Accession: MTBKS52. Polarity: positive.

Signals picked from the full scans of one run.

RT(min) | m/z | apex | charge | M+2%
13.11 | 156.991 | 1.6e1 | - | -
13.11 | 183.963 | 6.1e0 | - | -
13.12 | 158.965 | 3.0e1 | - | -
13.12 | 143.000 | 1.2e1 | - | -
13.12 | 895.498 | 1.0e1 | - | -
13.12 | 101.507 | 9.1e0 | - | -
13.12 | 137.969 | 1.5e1 | - | -
13.12 | 363.308 | 1.1e1 | - | -
13.12 | 125.967 | 9.1e0 | - | -
13.12 | 468.373 | 6.1e0 | - | -
13.13 | 143.960 | 5.0e1 | - | -
13.13 | 113.968 | 2.7e1 | - | -
13.14 | 184.986 | 5.1e1 | - | -
13.14 | 115.966 | 3.2e1 | - | -
13.15 | 113.963 | 2.6e1 | - | -
13.16 | 130.967 | 8.1e0 | - | -
13.18 | 117.959 | 1.5e1 | - | -
13.18 | 144.989 | 9.3e0 | - | -
13.18 | 158.002 | 1.3e1 | - | -
13.18 | 146.982 | 8.1e0 | - | -
13.19 | 263.233 | 1.0e1 | - | -
13.19 | 100.007 | 9.1e0 | - | -
13.19 | 101.505 | 9.1e0 | - | -
13.19 | 159.967 | 6.1e0 | - | -
13.21 | 531.397 | 1.9e1 | - | -
13.21 | 138.971 | 1.1e1 | - | -
13.22 | 109.516 | 6.5e0 | - | -
13.23 | 137.961 | 1.5e1 | - | -
13.23 | 491.157 | 1.1e1 | - | -
13.23 | 182.198 | 7.1e0 | - | -
13.24 | 110.018 | 3.0e1 | - | -
13.24 | 394.342 | 8.2e0 | - | -
13.25 | 186.979 | 3.0e1 | - | -
13.26 | 141.981 | 3.8e1 | - | -
13.26 | 117.961 | 1.3e1 | - | -
13.26 | 178.994 | 8.1e0 | - | -
13.27 | 531.384 | 1.3e1 | - | -
13.27 | 457.236 | 1.3e1 | - | -
13.27 | 144.985 | 9.7e0 | - | -
13.29 | 184.984 | 5.5e1 | - | -
13.29 | 154.964 | 1.4e1 | - | -
13.29 | 158.961 | 2.9e1 | - | -
13.29 | 124.961 | 6.1e0 | - | -
13.30 | 243.887 | 3.2e1 | - | -
13.30 | 417.234 | 2.6e1 | - | -
13.31 | 113.965 | 2.5e1 | - | -
13.31 | 385.286 | 7.1e0 | - | -
13.32 | 111.976 | 7.1e0 | - | -
13.34 | 468.362 | 7.1e0 | - | -
13.34 | 140.999 | 3.5e1 | - | -
13.34 | 115.968 | 2.5e1 | - | -
13.34 | 108.971 | 6.1e0 | - | -
13.35 | 140.994 | 3.5e1 | - | -
13.35 | 417.241 | 2.1e1 | - | -
13.35 | 130.967 | 7.1e0 | - | -
13.37 | 241.885 | 1.9e1 | - | -
13.38 | 263.243 | 1.2e1 | - | -
13.39 | 156.992 | 1.2e1 | - | -
13.40 | 141.956 | 2.6e1 | - | -
13.41 | 570.447 | 7.5e0 | - | -
13.42 | 112.518 | 3.1e1 | - | -
13.43 | 137.966 | 1.5e1 | - | -
13.43 | 510.426 | 6.1e0 | - | -
13.44 | 243.881 | 2.8e1 | - | -
13.44 | 158.964 | 2.6e1 | - | -
13.45 | 140.998 | 3.1e1 | - | -
13.45 | 271.097 | 1.1e1 | - | -
13.45 | 186.982 | 2.8e1 | - | -
13.45 | 256.922 | 1.1e1 | - | -
13.46 | 115.965 | 3.1e1 | - | -
13.46 | 186.973 | 2.9e1 | - | -
13.46 | 145.955 | 2.3e1 | - | -
13.46 | 114.017 | 1.1e1 | - | -
13.46 | 101.507 | 1.1e1 | - | -
13.47 | 101.012 | 9.0e0 | - | -
13.48 | 302.982 | 3.0e1 | - | -
13.48 | 487.349 | 1.8e1 | - | -
13.48 | 100.963 | 1.1e1 | - | -
13.48 | 536.177 | 9.1e0 | - | -
13.49 | 165.987 | 1.9e1 | - | -
13.49 | 482.413 | 8.1e0 | - | -
13.50 | 100.013 | 2.1e1 | - | -
13.50 | 339.284 | 7.1e0 | - | -
13.50 | 111.119 | 7.1e0 | - | -
13.50 | 505.255 | 4.5e1 | - | -
13.50 | 270.601 | 8.1e0 | - | -
13.51 | 100.511 | 5.4e1 | - | -
13.52 | 113.962 | 1.8e1 | - | -
13.52 | 578.193 | 1.7e1 | - | -
13.53 | 539.185 | 5.1e1 | - | -
13.53 | 448.260 | 2.5e1 | - | -
13.53 | 271.093 | 2.0e1 | - | -
13.53 | 153.959 | 8.1e0 | - | -
13.54 | 241.887 | 2.5e1 | - | -
13.54 | 269.096 | 8.0e0 | - | -
13.55 | 505.248 | 5.1e1 | - | -
13.55 | 509.293 | 1.5e1 | - | -
13.55 | 506.238 | 1.0e1 | - | -
13.55 | 364.328 | 8.1e0 | - | -
13.55 | 126.967 | 6.1e0 | - | -
13.56 | 290.613 | 2.0e1 | - | -
13.57 | 270.096 | 2.7e1 | 2 | -
13.57 | 223.984 | 1.7e1 | - | -
13.58 | 128.950 | 9.1e0 | - | -
13.58 | 538.199 | 8.1e0 | - | -
13.59 | 304.973 | 1.7e1 | - | -
13.59 | 101.008 | 1.2e1 | - | -
13.59 | 580.204 | 8.1e0 | - | -
13.59 | 528.319 | 7.1e0 | - | -
13.59 | 258.916 | 7.1e0 | - | -
13.60 | 302.980 | 3.2e1 | - | -
13.60 | 965.506 | 1.4e1 | - | -
13.60 | 156.990 | 1.2e1 | - | -
13.61 | 243.887 | 4.3e1 | - | -
13.61 | 537.184 | 1.5e1 | - | -
13.61 | 130.006 | 6.1e0 | - | -
13.61 | 141.982 | 4.0e1 | - | -
13.61 | 158.005 | 8.9e0 | - | -
13.63 | 337.275 | 3.1e1 | - | -
13.63 | 256.912 | 1.1e1 | - | -
13.64 | 483.269 | 3.7e1 | - | -
13.64 | 115.967 | 3.2e1 | - | -
13.65 | 580.211 | 9.1e0 | - | -
13.65 | 147.955 | 8.1e0 | - | -
13.66 | 304.980 | 2.0e1 | - | -
13.66 | 100.009 | 1.7e1 | - | -
13.67 | 182.964 | 2.5e1 | - | -
13.67 | 178.994 | 8.1e0 | - | -
13.67 | 114.015 | 1.0e1 | - | -
13.68 | 878.624 | 1.0e1 | - | -
13.69 | 112.515 | 2.6e1 | - | -
13.69 | 113.964 | 2.2e1 | - | -
13.69 | 834.609 | 1.1e1 | - | -
13.69 | 128.953 | 9.1e0 | - | -
13.70 | 491.156 | 8.1e0 | - | -
13.70 | 112.084 | 7.1e0 | - | -
13.71 | 270.093 | 2.8e1 | - | -
13.71 | 506.258 | 1.7e1 | - | -
13.71 | 443.322 | 1.3e1 | - | -
13.72 | 965.531 | 1.3e1 | - | -
13.72 | 839.540 | 1.0e1 | - | -
13.72 | 466.395 | 6.1e0 | - | -
13.72 | 290.612 | 2.9e1 | 2 | -
13.72 | 186.979 | 2.6e1 | - | -
13.72 | 271.093 | 1.9e1 | - | -
13.72 | 564.543 | 7.1e0 | - | -
13.73 | 115.965 | 3.0e1 | - | -
13.73 | 571.448 | 9.1e0 | - | -
13.74 | 223.987 | 1.6e1 | - | -
13.74 | 834.630 | 1.6e1 | - | -
13.74 | 537.181 | 1.5e1 | - | -
13.74 | 291.607 | 1.2e1 | - | -
13.75 | 505.252 | 5.3e1 | - | -
13.75 | 541.180 | 2.8e1 | - | -
13.75 | 422.370 | 1.4e1 | - | -
13.75 | 862.624 | 6.6e0 | - | -
13.76 | 644.604 | 7.1e0 | - | -
13.77 | 141.983 | 3.6e1 | - | -
13.77 | 270.097 | 3.5e1 | - | -
13.77 | 302.980 | 3.2e1 | - | -
13.77 | 100.010 | 2.2e1 | - | -
13.78 | 483.271 | 3.1e1 | - | -
13.78 | 186.975 | 2.9e1 | - | -
13.78 | 417.241 | 1.8e1 | - | -
13.78 | 580.204 | 1.3e1 | - | -
13.78 | 641.138 | 6.1e0 | - | -
13.79 | 512.397 | 1.3e1 | - | -
13.79 | 377.315 | 7.1e0 | - | -
13.79 | 102.510 | 6.1e0 | - | -
13.80 | 243.891 | 3.8e1 | - | -
13.80 | 223.992 | 1.6e1 | - | -
13.80 | 156.992 | 1.5e1 | - | -
13.81 | 600.459 | 9.1e0 | - | -
13.82 | 541.186 | 1.9e1 | - | -
13.82 | 424.363 | 7.8e0 | - | -
13.83 | 165.992 | 1.8e1 | - | -
13.83 | 117.961 | 1.4e1 | - | -
13.83 | 702.535 | 1.3e1 | - | -
13.83 | 137.965 | 1.0e1 | - | -
13.84 | 751.520 | 9.1e0 | - | -
13.86 | 452.409 | 1.5e1 | - | -
13.87 | 101.508 | 1.4e1 | - | -
13.89 | 818.584 | 1.0e1 | - | -
13.89 | 165.986 | 1.9e1 | - | -
13.89 | 142.990 | 1.7e1 | - | -
13.89 | 245.890 | 1.5e1 | - | -
13.89 | 102.134 | 7.6e0 | - | -
13.90 | 110.016 | 1.7e1 | - | -
13.90 | 429.314 | 1.2e1 | - | -
13.90 | 101.966 | 1.0e1 | - | -
13.90 | 540.441 | 6.1e0 | - | -
13.91 | 100.962 | 1.1e1 | - | -
13.91 | 572.457 | 7.1e0 | - | -
13.92 | 101.008 | 1.2e1 | - | -
13.93 | 394.350 | 9.1e0 | - | -
13.94 | 101.072 | 2.3e1 | - | -
13.94 | 491.171 | 7.1e0 | - | -
13.94 | 223.993 | 1.7e1 | - | -
13.94 | 256.917 | 1.1e1 | - | -
13.94 | 252.853 | 6.1e0 | - | -
